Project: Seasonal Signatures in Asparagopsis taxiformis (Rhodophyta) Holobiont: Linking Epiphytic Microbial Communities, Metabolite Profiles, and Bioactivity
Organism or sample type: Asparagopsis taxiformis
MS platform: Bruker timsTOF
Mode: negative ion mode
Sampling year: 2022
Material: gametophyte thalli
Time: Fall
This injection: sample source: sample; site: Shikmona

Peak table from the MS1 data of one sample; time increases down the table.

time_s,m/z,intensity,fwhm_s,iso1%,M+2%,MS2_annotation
33,168.9143,5.5e3,7,-,-,
33,296.8879,5.5e3,9,-,-,
33,425.0404,5.2e3,13,-,-,
33,294.6906,5.0e3,15,-,-,
33,252.9384,4.2e3,11,-,-,
33,278.9804,4.2e3,8,-,-,
33,583.0306,3.8e3,8,-,-,
33,178.9200,3.5e3,8,-,-,
33,395.1065,3.5e3,9,-,-,
35,201.0257,6.0e5,17,17,13,
35,343.0377,8.8e4,15,-,-,
35,344.0393,3.5e4,11,-,-,
35,345.0358,3.0e4,11,21,-,
35,296.6887,1.2e4,15,-,-,
35,322.9301,8.4e3,9,-,-,
35,485.0496,7.8e3,15,49,51,
35,276.9829,7.3e3,13,-,-,
35,493.0740,6.9e3,9,-,-,
35,441.0181,6.4e3,9,-,-,
35,320.9324,5.9e3,8,-,-,
35,254.7366,5.4e3,15,-,-,
35,292.9603,5.4e3,8,-,-,
35,134.9707,5.0e3,13,-,-,
35,351.0617,3.9e3,7,-,-,
35,411.0826,3.5e3,9,-,-,
37,217.0034,3.7e5,14,6,2,
37,359.0153,8.0e4,10,21,17,
37,174.9927,5.3e4,14,4,-,
37,159.0152,3.6e4,10,17,17,
37,157.0359,3.1e4,15,20,16,
37,187.0101,2.7e4,10,19,19,
37,301.0272,2.7e4,10,31,36,
37,317.0048,2.5e4,8,23,-,
37,374.9928,2.2e4,12,12,-,
37,202.9878,1.9e4,11,-,-,
37,501.0269,1.4e4,10,36,31,
37,143.0202,1.3e4,11,15,-,
37,329.0220,9.2e3,16,36,42,
37,344.9994,8.7e3,10,-,-,
37,220.9963,8.7e3,12,-,-,
37,332.9822,7.3e3,11,-,-,
37,517.0044,6.7e3,8,-,-,
37,132.9820,6.6e3,13,-,-,
37,459.0162,5.1e3,8,-,-,
37,236.9928,4.7e3,10,-,-,
37,115.0252,4.7e3,10,-,-,
37,117.0043,4.1e3,8,-,-,
37,287.0113,4.0e3,8,-,-,
37,302.9892,3.5e3,9,-,-,
37,259.0168,3.1e3,7,-,-,
39,173.0135,1.0e4,17,-,-,
39,274.9943,3.5e3,8,-,-,
39,474.9939,3.3e3,8,-,-,
40,198.8403,3.1e3,18,-,-,
42,200.8380,5.2e3,19,-,-,
222,141.0170,6.4e3,228,-,-,
238,288.8875,3.5e3,115,-,-,
248,222.9152,6.3e3,271,-,-,
255,144.9756,3.2e3,120,-,-,
257,420.1874,3.4e3,7,-,-,
270,328.8799,4.7e3,203,-,-,
274,194.9061,8.1e3,165,-,-,
277,394.8513,4.4e3,182,-,-,
287,242.1766,5.0e3,12,-,-,
291,127.0038,4.7e3,8,-,-,
304,181.1348,1.2e5,10,11,-,
309,238.8853,4.1e3,7,-,-,
309,506.6596,3.3e3,6,-,-,
314,261.0599,3.8e3,30,-,-,
319,221.0674,5.3e3,29,-,-,
321,239.0780,2.6e4,30,17,-,
326,418.2001,1.1e5,9,25,3,
326,157.1236,8.8e3,9,-,-,
326,440.1823,8.0e3,7,20,-,
326,309.1714,4.3e3,12,-,-,
329,293.1763,1.3e5,6,18,2,C17H25O4-
329,236.1058,4.4e4,6,14,-,
329,221.1547,2.7e4,6,15,-,
329,220.1472,1.1e4,7,-,-,
329,315.1582,6.7e3,7,-,-,
329,355.1512,3.9e3,6,-,-,
329,461.1151,3.1e3,5,-,-,
334,277.1816,5.1e3,8,-,-,
339,494.5924,1.7e4,7,-,-,
339,492.5944,1.6e4,7,-,-,
339,496.5906,7.2e3,7,-,-,
339,240.8333,6.5e3,7,-,-,
339,238.8355,3.6e3,6,-,-,
340,490.5964,8.1e3,7,-,-,
340,242.8311,3.1e3,7,-,-,
344,540.5809,3.6e3,18,-,-,
349,162.9603,3.5e3,106,-,-,
353,400.8685,8.2e3,110,-,-,
359,248.0810,4.9e3,11,33,-,
359,497.1676,4.8e3,13,-,-,
359,519.1495,4.2e3,11,-,-,
362,188.9396,2.0e4,138,-,-,
363,171.1391,4.8e3,6,-,-,
365,140.9783,3.7e3,114,-,-,
369,277.1814,2.2e5,7,19,2,
369,499.2226,1.1e4,7,23,-,
373,100.9858,3.6e3,159,-,-,
374,572.5031,1.2e4,7,-,-,
374,570.5056,8.9e3,7,-,-,
374,574.5012,7.7e3,7,-,-,
374,318.7442,6.2e3,7,-,-,
374,206.1552,5.9e3,7,-,-,
374,320.7420,4.5e3,7,-,-,
374,568.5073,3.5e3,7,-,-,
376,228.9322,1.2e4,133,-,-,
376,294.9043,8.0e3,112,-,-,
378,116.9286,3.3e4,200,-,-,
378,235.1217,2.8e4,7,14,-,
378,221.1547,1.5e4,7,17,-,
378,292.1923,9.3e3,7,-,-,C17H26NO3-
378,352.2134,3.8e3,5,-,-,
379,312.9146,5.8e3,117,-,-,
380,122.9677,7.2e3,131,-,-,
380,440.8609,3.6e3,62,-,-,
381,334.8968,1.0e4,118,-,-,
381,223.0286,6.5e3,6,-,-,
382,206.9503,1.0e4,135,-,-,
383,315.2546,3.6e3,6,-,-,
391,575.2540,1.9e4,7,40,10,
393,551.2523,6.0e3,6,-,-,
396,611.2107,1.3e4,14,25,9,
396,677.1818,7.4e3,14,27,-,
397,571.2178,2.5e4,12,26,9,
397,609.2567,7.4e3,10,32,-,
397,627.1800,7.2e3,7,-,-,
397,631.2392,4.9e3,12,37,-,
397,733.1773,4.7e3,11,-,-,
398,527.2539,9.6e5,7,25,7,
398,445.1871,6.5e4,7,29,6,
398,549.2359,5.4e4,10,28,9,
400,265.1086,1.2e4,8,-,-,
400,455.2420,1.1e4,8,23,-,
400,145.0508,7.2e3,8,-,-,
400,771.3385,6.1e3,6,46,-,
400,297.1535,6.0e3,7,-,-,
400,425.1577,4.3e3,8,-,-,
400,115.0402,3.3e3,7,-,-,
400,421.1431,3.3e3,8,-,-,
400,431.1715,3.1e3,6,-,-,
401,265.1483,2.0e4,6,-,-,
401,367.2164,1.1e4,8,17,-,
404,601.2697,9.2e4,7,35,10,
404,623.2513,1.2e4,8,31,-,
404,645.2338,7.4e3,7,-,-,
405,577.2697,1.8e4,8,31,-,
405,337.2058,3.5e3,7,-,-,
407,553.2697,9.5e4,8,31,8,
407,575.2520,1.1e4,8,-,-,
407,291.2003,6.7e3,14,20,-,
407,597.2337,6.4e3,8,33,-,
407,735.1925,3.4e3,9,-,-,
407,637.2256,3.3e3,9,-,-,
408,711.1927,2.8e4,7,35,12,
408,760.1957,3.9e3,15,38,-,
409,649.3452,5.8e3,7,-,-,
409,269.1333,4.5e3,6,-,-,
409,479.2422,3.3e3,6,-,-,
409,709.3661,3.2e3,10,-,-,
410,395.2445,4.7e3,6,-,-,
411,541.2702,1.7e4,6,27,7,
411,759.1920,1.1e4,14,-,-,
413,188.9397,1.4e4,21,-,-,
413,594.9649,4.9e3,6,-,-,
414,325.1849,3.2e4,10,22,6,
414,228.9323,7.8e3,20,-,-,
414,334.8968,5.1e3,17,-,-,
414,294.9043,4.4e3,18,-,-,
415,270.1412,2.6e4,8,32,-,
415,311.1692,1.4e4,9,24,-,
415,206.9502,5.9e3,21,-,-,
416,351.2215,2.1e4,7,18,-,
416,625.3450,1.3e4,7,34,-,
416,579.2848,7.3e3,6,-,-,
416,633.1961,5.6e3,12,-,-,
416,635.1946,5.5e3,12,29,-,
418,603.2849,2.7e4,7,34,-,
418,685.3657,8.3e3,7,31,-,
418,309.1746,6.3e3,6,-,-,
418,625.2662,4.0e3,6,-,-,
419,381.2319,3.1e3,7,-,-,
421,305.2163,5.0e3,8,-,-,
423,699.3600,1.7e4,8,40,-,
423,199.1708,1.1e4,8,-,-,
423,392.2478,9.0e3,8,-,-,
423,531.2733,3.8e3,8,-,-,
424,481.2575,6.1e4,8,24,-,LPG 16:1; C22H43O9P [M-H]-
424,759.3812,1.3e4,8,48,-,
424,297.2440,5.6e3,8,-,-,
424,705.2930,4.0e3,6,-,-,
426,555.2849,2.3e6,6,28,8,
426,277.1488,1.7e5,6,33,-,
426,655.2101,3.1e4,6,37,15,
426,581.1832,2.8e4,6,36,-,
426,278.1486,2.0e4,6,29,-,
426,1111.5754,1.3e4,6,56,-,
